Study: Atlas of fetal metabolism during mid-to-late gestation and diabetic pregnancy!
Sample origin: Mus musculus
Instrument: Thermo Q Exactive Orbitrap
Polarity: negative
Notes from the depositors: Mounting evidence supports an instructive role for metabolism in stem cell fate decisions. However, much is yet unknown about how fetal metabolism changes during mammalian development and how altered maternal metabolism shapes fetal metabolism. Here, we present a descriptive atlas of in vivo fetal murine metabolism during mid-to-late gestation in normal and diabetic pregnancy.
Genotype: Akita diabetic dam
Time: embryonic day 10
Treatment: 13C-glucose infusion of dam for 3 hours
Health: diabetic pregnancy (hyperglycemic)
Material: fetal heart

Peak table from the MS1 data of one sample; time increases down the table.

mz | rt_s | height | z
182.990 | 20 | 1.6e5 | -
184.953 | 23 | 3.5e4 | -
182.993 | 26 | 7.1e4 | -
185.026 | 33 | 3.0e4 | -
94.992 | 33 | 1.7e4 | -
166.109 | 37 | 1.8e4 | -
166.083 | 40 | 1.2e4 | -
182.897 | 60 | 1.1e5 | -
183.031 | 64 | 7.1e4 | -
184.989 | 64 | 2.6e4 | -
165.998 | 67 | 1.2e4 | -
94.969 | 67 | 1.2e4 | -
167.053 | 71 | 2.8e4 | -
166.061 | 71 | 2.5e4 | -
166.065 | 71 | 2.0e4 | -
105.935 | 71 | 1.1e4 | -
166.030 | 74 | 3.3e4 | -
184.968 | 77 | 6.9e4 | -
166.075 | 77 | 2.5e4 | -
182.899 | 81 | 7.6e4 | -
182.988 | 83 | 1.4e5 | -
975.497 | 89 | 3.5e5 | -
526.280 | 89 | 3.3e5 | -
538.411 | 89 | 3.0e5 | -
395.246 | 89 | 3.0e5 | -
469.283 | 89 | 2.4e5 | -
72.590 | 89 | 1.7e5 | -
447.064 | 92 | 3.7e5 | -
241.056 | 92 | 3.5e5 | -
79.955 | 92 | 2.9e5 | -
339.228 | 95 | 3.6e5 | -
355.285 | 95 | 3.6e5 | -
327.163 | 95 | 3.4e5 | -
286.214 | 95 | 3.0e5 | -
870.585 | 95 | 2.6e5 | -
262.095 | 97 | 3.7e5 | -
297.207 | 97 | 3.7e5 | -
325.147 | 97 | 3.7e5 | -
325.245 | 97 | 3.3e5 | -
441.252 | 97 | 3.2e5 | -
235.133 | 97 | 3.0e5 | -
353.179 | 97 | 3.0e5 | -
323.189 | 97 | 2.6e5 | -
307.213 | 100 | 3.4e5 | -
528.270 | 100 | 3.4e5 | -
225.149 | 100 | 3.3e5 | -
792.539 | 100 | 3.1e5 | -
332.236 | 100 | 2.9e5 | -
195.138 | 100 | 2.8e5 | -
229.180 | 103 | 3.7e5 | -
375.275 | 103 | 3.7e5 | -
743.346 | 103 | 3.4e5 | -
157.143 | 103 | 3.4e5 | -
329.233 | 103 | 2.8e5 | -
524.278 | 103 | 2.7e5 | -
287.223 | 103 | 2.7e5 | -
97.028 | 103 | 2.4e5 | -
99.007 | 103 | 2.4e5 | -
269.150 | 103 | 2.2e5 | -
119.049 | 105 | 3.6e5 | -
163.112 | 105 | 3.5e5 | -
240.064 | 105 | 3.4e5 | -
235.170 | 105 | 2.5e5 | -
452.277 | 105 | 2.2e5 | -
344.244 | 105 | 2.1e5 | -
342.229 | 108 | 3.5e5 | -
327.302 | 108 | 3.2e5 | -
177.091 | 108 | 3.1e5 | -
523.149 | 108 | 2.8e5 | -
225.113 | 108 | 2.1e5 | -
369.312 | 111 | 3.5e5 | -
139.075 | 111 | 3.2e5 | -
153.091 | 111 | 3.0e5 | -
229.144 | 111 | 3.0e5 | -
213.015 | 111 | 2.8e5 | -
295.082 | 111 | 2.8e5 | -
191.128 | 111 | 2.6e5 | -
102.055 | 114 | 2.9e5 | -
175.133 | 114 | 2.6e5 | -
267.087 | 116 | 3.3e5 | -
200.129 | 116 | 3.2e5 | -
149.060 | 116 | 2.8e5 | -
241.108 | 116 | 2.7e5 | -
297.097 | 116 | 2.4e5 | -
197.081 | 116 | 2.4e5 | -
275.149 | 116 | 2.3e5 | -
179.034 | 116 | 2.3e5 | -
213.076 | 116 | 2.2e5 | -
189.112 | 116 | 2.2e5 | -
245.139 | 116 | 2.2e5 | -
167.070 | 116 | 2.0e5 | -
227.092 | 116 | 2.0e5 | -
201.076 | 116 | 1.6e5 | -
203.128 | 116 | 1.5e5 | -
199.595 | 119 | 3.6e5 | -
173.081 | 119 | 3.1e5 | -
254.116 | 119 | 3.0e5 | -
261.134 | 119 | 3.0e5 | -
217.107 | 119 | 2.8e5 | -
214.144 | 119 | 2.6e5 | -
135.039 | 119 | 1.9e5 | -
211.061 | 119 | 1.3e5 | -
174.022 | 122 | 1.8e5 | -
213.963 | 125 | 3.0e5 | -
180.033 | 125 | 1.7e5 | -
112.960 | 125 | 7.6e4 | -
196.010 | 125 | 6.6e4 | -
135.065 | 125 | 6.5e4 | -
131.070 | 128 | 3.7e5 | -
146.024 | 128 | 3.6e5 | -
188.092 | 128 | 2.0e5 | -
161.117 | 128 | 1.1e5 | -
135.086 | 128 | 9.5e4 | -
491.187 | 128 | 5.2e4 | -
241.119 | 128 | 5.1e4 | -
141.055 | 128 | 5.0e4 | -
206.022 | 131 | 1.9e5 | -
182.936 | 131 | 1.7e5 | -
172.990 | 131 | 1.4e5 | -
242.007 | 131 | 1.4e5 | -
182.972 | 131 | 1.2e5 | -
135.062 | 131 | 1.2e5 | -
74.989 | 131 | 9.9e4 | -
116.958 | 131 | 4.9e4 | -
92.020 | 134 | 1.1e5 | -
135.944 | 134 | 6.5e4 | -
206.139 | 137 | 1.7e5 | -
234.044 | 137 | 9.2e4 | -
249.022 | 137 | 8.6e4 | -
209.045 | 137 | 6.0e4 | -
113.023 | 140 | 1.9e5 | -
187.116 | 140 | 8.7e4 | -
204.033 | 140 | 8.0e4 | -
118.040 | 143 | 2.6e5 | -
189.030 | 143 | 2.6e5 | -
89.059 | 143 | 8.9e4 | -
221.103 | 143 | 8.4e4 | -
93.033 | 146 | 3.7e5 | -
301.048 | 146 | 1.3e5 | -
121.995 | 149 | 3.4e5 | -
99.007 | 149 | 1.6e5 | -
201.093 | 149 | 1.2e5 | -
182.898 | 149 | 1.0e5 | -
192.990 | 149 | 8.9e4 | -
161.035 | 149 | 8.8e4 | -
120.020 | 152 | 1.9e5 | -
108.020 | 152 | 1.7e5 | -
115.002 | 152 | 1.6e5 | -
176.038 | 152 | 1.4e5 | -
133.051 | 152 | 1.3e5 | -
199.025 | 152 | 1.2e5 | -
76.030 | 152 | 9.8e4 | -
158.081 | 152 | 8.2e4 | -
168.049 | 155 | 1.9e5 | -
75.007 | 155 | 1.7e5 | -
125.034 | 155 | 1.4e5 | -
111.008 | 155 | 1.3e5 | -
122.966 | 155 | 1.1e5 | -
96.008 | 155 | 9.8e4 | -
156.995 | 159 | 1.4e5 | -
157.050 | 159 | 1.3e5 | -
192.033 | 162 | 1.4e5 | -
167.057 | 165 | 2.3e5 | -
235.118 | 165 | 1.2e5 | -
166.013 | 165 | 1.2e5 | -
242.982 | 165 | 1.1e5 | -
161.081 | 165 | 1.0e5 | -
208.064 | 168 | 2.8e5 | -
147.065 | 168 | 1.6e5 | -
112.039 | 168 | 9.4e4 | -
449.149 | 168 | 7.4e4 | -
285.134 | 168 | 6.4e4 | -
299.096 | 168 | 4.4e4 | -
182.989 | 171 | 1.7e5 | -
182.972 | 171 | 1.3e5 | -
313.165 | 171 | 8.3e4 | -
348.129 | 171 | 5.6e4 | -
271.228 | 171 | 5.5e4 | -
282.280 | 171 | 4.6e4 | -
119.070 | 174 | 3.4e5 | -
199.060 | 174 | 2.9e5 | -
155.070 | 174 | 2.7e5 | -
120.923 | 174 | 2.2e5 | -
154.063 | 174 | 1.8e5 | -
130.930 | 174 | 6.4e4 | -
358.065 | 174 | 6.3e4 | -
87.035 | 174 | 3.4e4 | -
153.980 | 177 | 2.1e5 | -
136.014 | 177 | 2.0e5 | -
206.046 | 177 | 1.6e5 | -
88.047 | 177 | 1.5e5 | -
183.029 | 177 | 1.2e5 | -
114.067 | 177 | 1.2e5 | -
138.055 | 177 | 1.1e5 | -
127.039 | 177 | 9.2e4 | -
201.113 | 177 | 7.9e4 | -
192.017 | 177 | 5.9e4 | -
182.009 | 177 | 5.7e4 | -
283.082 | 177 | 4.9e4 | -
171.065 | 180 | 1.6e5 | -
